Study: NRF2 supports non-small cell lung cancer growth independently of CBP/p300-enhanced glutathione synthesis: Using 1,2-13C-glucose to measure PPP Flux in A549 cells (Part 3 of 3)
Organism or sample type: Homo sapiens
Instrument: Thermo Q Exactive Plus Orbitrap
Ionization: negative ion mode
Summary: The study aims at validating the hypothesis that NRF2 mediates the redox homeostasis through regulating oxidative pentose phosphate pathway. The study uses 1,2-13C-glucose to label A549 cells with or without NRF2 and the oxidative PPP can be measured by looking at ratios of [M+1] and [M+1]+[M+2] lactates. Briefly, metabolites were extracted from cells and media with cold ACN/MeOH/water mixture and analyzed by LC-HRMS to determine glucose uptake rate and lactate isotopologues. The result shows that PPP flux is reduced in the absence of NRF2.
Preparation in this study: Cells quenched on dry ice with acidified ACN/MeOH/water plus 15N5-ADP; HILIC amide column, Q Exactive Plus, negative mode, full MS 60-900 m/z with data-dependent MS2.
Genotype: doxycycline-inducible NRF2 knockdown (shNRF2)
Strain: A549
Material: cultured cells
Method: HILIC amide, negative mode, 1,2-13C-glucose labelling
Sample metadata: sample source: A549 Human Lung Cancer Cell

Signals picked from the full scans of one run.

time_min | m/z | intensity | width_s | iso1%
2.62 | 251.094 | 4.8e5 | 6 | -
2.62 | 159.023 | 4.0e5 | 7 | -
2.63 | 181.071 | 4.9e5 | 8 | -
2.63 | 224.028 | 2.1e6 | 8 | -
2.63 | 123.901 | 1.4e6 | 4 | -
2.63 | 121.049 | 3.6e5 | 7 | -
2.63 | 249.100 | 3.5e5 | 9 | -
2.64 | 60.016 | 4.8e6 | 3 | -
2.64 | 114.030 | 2.0e6 | 3 | -
2.65 | 157.027 | 1.0e6 | 8 | -
2.67 | 61.017 | 1.9e6 | 6 | -
2.67 | 60.016 | 4.2e6 | 1 | -
2.68 | 125.899 | 5.5e5 | 7 | -
2.68 | 197.807 | 5.1e5 | 24 | -
2.68 | 202.108 | 4.2e5 | 6 | -
2.70 | 135.894 | 2.0e6 | 2 | -
2.70 | 231.055 | 4.4e5 | 8 | -
2.71 | 60.016 | 3.6e6 | 1 | -
2.71 | 298.070 | 6.3e5 | 3 | 18
2.72 | 134.864 | 4.0e6 | 61 | -
2.72 | 300.077 | 3.2e5 | 3 | 27
2.72 | 261.055 | 5.1e5 | 10 | -
2.72 | 248.846 | 3.3e5 | 6 | -
2.73 | 135.894 | 2.0e6 | 3 | -
2.73 | 61.017 | 1.5e6 | 2 | -
2.74 | 134.896 | 5.2e5 | 3 | -
2.77 | 130.956 | 5.0e5 | 39 | -
2.77 | 249.101 | 3.3e5 | 17 | -
2.77 | 201.053 | 5.3e5 | 8 | -
2.78 | 125.899 | 4.5e5 | 2 | -
2.79 | 139.983 | 9.8e5 | 11 | -
2.80 | 61.017 | 1.5e6 | 6 | -
2.81 | 128.034 | 8.0e5 | 10 | -
2.81 | 125.899 | 4.8e5 | 4 | -
2.81 | 329.208 | 7.4e5 | 7 | 20
2.83 | 61.017 | 1.3e6 | 2 | -
2.83 | 230.139 | 7.5e5 | 9 | 14
2.84 | 135.894 | 1.8e6 | 2 | -
2.85 | 60.016 | 3.2e6 | 1 | -
2.85 | 135.894 | 1.9e6 | 2 | -
2.85 | 158.081 | 6.3e5 | 6 | -
2.88 | 135.894 | 2.1e6 | 3 | -
2.88 | 125.899 | 3.2e5 | 4 | -
2.89 | 61.017 | 1.3e6 | 2 | -
2.89 | 99.925 | 1.0e6 | 15 | -
2.90 | 60.016 | 3.1e6 | 1 | -
2.91 | 61.017 | 1.2e6 | 11 | -
2.91 | 399.261 | 9.7e5 | 5 | 20
2.93 | 124.006 | 3.6e5 | 2 | -
2.94 | 128.034 | 1.3e6 | 6 | -
2.94 | 99.925 | 1.2e6 | 3 | -
2.94 | 258.055 | 1.3e6 | 7 | -
2.95 | 224.067 | 3.8e5 | 8 | 18
2.96 | 135.894 | 2.2e6 | 3 | -
2.96 | 330.149 | 7.7e5 | 25 | 20
2.96 | 96.921 | 3.0e6 | 14 | -
2.96 | 166.017 | 1.6e6 | 14 | -
2.96 | 99.925 | 1.3e6 | 2 | -
2.96 | 134.896 | 4.1e5 | 2 | 9
2.99 | 60.016 | 2.3e6 | 1 | -
2.99 | 72.942 | 9.4e5 | 20 | -
2.99 | 135.894 | 2.2e6 | 3 | -
3.00 | 99.925 | 1.4e6 | 2 | -
3.00 | 252.088 | 3.3e5 | 5 | 13
3.01 | 177.022 | 3.1e5 | 11 | -
3.02 | 60.016 | 2.0e6 | 1 | -
3.04 | 166.017 | 1.6e6 | 8 | -
3.06 | 60.016 | 1.7e6 | 1 | -
3.07 | 96.921 | 4.0e6 | 7 | -
3.07 | 134.046 | 1.4e6 | 24 | -
3.07 | 261.055 | 6.8e5 | 3 | 20
3.08 | 78.958 | 1.5e6 | 2 | -
3.08 | 132.945 | 9.1e5 | 1 | -
3.08 | 124.006 | 6.0e5 | 2 | -
3.08 | 92.898 | 3.3e5 | 4 | -
3.09 | 72.942 | 1.0e6 | 9 | -
3.09 | 187.060 | 1.0e6 | 3 | 9
3.09 | 181.050 | 8.0e5 | 6 | 10
3.09 | 117.018 | 6.7e5 | 7 | -
3.10 | 273.128 | 4.7e6 | 6 | 13
3.10 | 174.045 | 1.5e6 | 3 | 7
3.10 | 135.894 | 2.4e6 | 6 | 7
3.10 | 132.899 | 1.2e6 | 69 | -
3.10 | 159.946 | 4.8e5 | 18 | -
3.11 | 96.921 | 4.6e6 | 3 | -
3.11 | 134.073 | 8.9e5 | 4 | 8
3.12 | 96.968 | 2.9e6 | 3 | -
3.12 | 99.925 | 1.7e6 | 1 | -
3.12 | 70.945 | 1.3e6 | 26 | -
3.12 | 178.063 | 7.7e5 | 4 | 9
3.12 | 280.132 | 7.2e5 | 4 | 17
3.12 | 316.109 | 7.0e5 | 4 | 16
3.12 | 101.060 | 5.9e5 | 4 | -
3.12 | 526.350 | 3.1e6 | 3 | 29
3.13 | 91.030 | 3.0e5 | 5 | -
3.13 | 96.921 | 5.0e6 | 2 | -
3.13 | 135.894 | 2.2e6 | 4 | -
3.14 | 387.250 | 8.0e5 | 2 | 21
3.14 | 117.018 | 8.6e5 | 3 | -
3.15 | 158.081 | 6.4e5 | 3 | -
3.17 | 96.921 | 5.2e6 | 2 | -
3.17 | 89.023 | 9.6e5 | 14 | -
3.18 | 96.968 | 4.0e6 | 1 | -
3.18 | 70.945 | 1.2e6 | 4 | -
3.18 | 72.942 | 9.9e5 | 3 | -
3.19 | 96.921 | 5.1e6 | 1 | -
3.19 | 128.891 | 3.9e5 | 9 | -
3.19 | 60.016 | 1.4e6 | 3 | -
3.20 | 112.998 | 6.1e5 | 30 | -
3.20 | 128.034 | 3.8e6 | 13 | -
3.20 | 99.925 | 1.7e6 | 3 | -
3.20 | 117.018 | 9.8e5 | 5 | -
3.20 | 130.888 | 3.7e5 | 12 | -
3.21 | 145.061 | 7.2e5 | 12 | -
3.21 | 187.097 | 1.8e6 | 3 | 14
3.21 | 259.112 | 1.4e6 | 3 | 12
3.21 | 160.841 | 1.1e6 | 6 | -
3.21 | 162.838 | 1.1e6 | 5 | -
3.21 | 241.119 | 3.9e5 | 3 | -
3.21 | 197.807 | 3.8e5 | 10 | -
3.21 | 164.835 | 3.4e5 | 5 | -
3.22 | 75.007 | 8.2e5 | 2 | -
3.22 | 171.077 | 3.3e5 | 11 | -
3.22 | 129.038 | 3.3e5 | 10 | -
3.22 | 116.034 | 3.2e5 | 11 | -
3.22 | 124.990 | 3.4e6 | 2 | -
3.22 | 99.925 | 1.7e6 | 1 | -
3.22 | 217.127 | 9.7e5 | 3 | -
3.22 | 246.135 | 8.1e5 | 3 | -
3.22 | 162.022 | 5.8e5 | 2 | -
3.22 | 129.018 | 4.3e5 | 2 | -
3.22 | 79.956 | 3.5e5 | 2 | -
3.22 | 286.141 | 3.3e5 | 3 | -
3.23 | 145.013 | 5.1e6 | 1 | 6
3.23 | 178.017 | 3.1e6 | 2 | 5
3.23 | 160.061 | 3.0e6 | 2 | 10
3.23 | 159.029 | 2.3e6 | 2 | 8
3.23 | 148.006 | 2.0e6 | 2 | -
3.23 | 198.032 | 1.7e6 | 3 | -
3.23 | 162.067 | 1.5e6 | 2 | -
3.23 | 144.029 | 1.4e6 | 2 | -
3.23 | 227.067 | 1.3e6 | 2 | 16
3.23 | 526.166 | 1.1e6 | 3 | 30
3.23 | 100.039 | 1.0e6 | 2 | -
3.23 | 177.022 | 8.8e5 | 3 | -
3.23 | 175.024 | 7.8e5 | 2 | -
3.23 | 208.061 | 7.3e5 | 2 | -
3.23 | 200.039 | 6.6e5 | 3 | -
3.23 | 190.017 | 6.3e5 | 2 | -
3.23 | 222.044 | 6.1e5 | 2 | -
3.23 | 131.034 | 5.3e5 | 9 | -
3.23 | 83.013 | 4.8e5 | 2 | -
3.23 | 173.045 | 4.8e5 | 3 | -
3.23 | 217.071 | 4.1e5 | 2 | -
3.23 | 255.000 | 4.0e5 | 2 | -
3.23 | 192.024 | 3.9e5 | 2 | -
3.23 | 70.029 | 3.8e5 | 2 | -
3.23 | 147.065 | 3.8e5 | 2 | -
3.23 | 112.039 | 3.7e5 | 2 | -
3.23 | 214.108 | 3.4e5 | 2 | -
3.23 | 163.024 | 3.4e5 | 2 | -
3.23 | 218.103 | 3.3e5 | 2 | -
3.23 | 183.004 | 3.1e5 | 2 | -
3.23 | 113.023 | 3.0e5 | 3 | -
3.23 | 299.007 | 2.2e6 | 2 | 24
3.23 | 115.003 | 1.7e6 | 3 | -
3.23 | 208.065 | 1.1e6 | 1 | -
3.23 | 203.056 | 8.6e5 | 3 | -
3.23 | 131.009 | 8.2e5 | 2 | -
3.23 | 103.039 | 7.5e5 | 4 | -
3.23 | 189.040 | 6.2e5 | 2 | -
3.23 | 116.006 | 5.3e5 | 3 | -
3.23 | 117.009 | 4.9e5 | 2 | -
3.23 | 373.235 | 4.9e5 | 2 | -
3.23 | 298.011 | 4.7e5 | 2 | -
3.23 | 209.961 | 4.2e5 | 2 | -
3.23 | 256.040 | 3.7e5 | 2 | -
3.23 | 80.964 | 3.6e5 | 2 | -
3.23 | 316.134 | 3.5e5 | 2 | -
3.23 | 201.042 | 3.4e5 | 2 | -
3.23 | 100.003 | 3.3e5 | 2 | -
3.24 | 135.894 | 3.1e6 | 4 | -
3.24 | 330.919 | 2.0e6 | 1 | 29
3.24 | 152.883 | 1.7e6 | 3 | -
3.24 | 132.899 | 1.5e6 | 4 | -
3.24 | 150.886 | 1.5e6 | 5 | -
3.24 | 276.978 | 1.0e6 | 2 | 17
3.24 | 137.891 | 1.0e6 | 30 | -
3.24 | 237.082 | 7.7e5 | 2 | -
3.24 | 174.946 | 7.2e5 | 2 | -
3.24 | 257.151 | 6.6e5 | 2 | -
3.24 | 154.880 | 6.4e5 | 2 | -
3.24 | 329.923 | 5.8e5 | 2 | -
3.24 | 250.945 | 5.4e5 | 1 | -
3.24 | 229.156 | 4.4e5 | 2 | -
3.24 | 249.098 | 4.0e5 | 3 | -
3.24 | 311.912 | 4.0e5 | 1 | -
3.24 | 373.102 | 3.3e5 | 2 | -
3.24 | 212.839 | 3.3e5 | 3 | -
3.24 | 215.067 | 3.2e5 | 2 | -
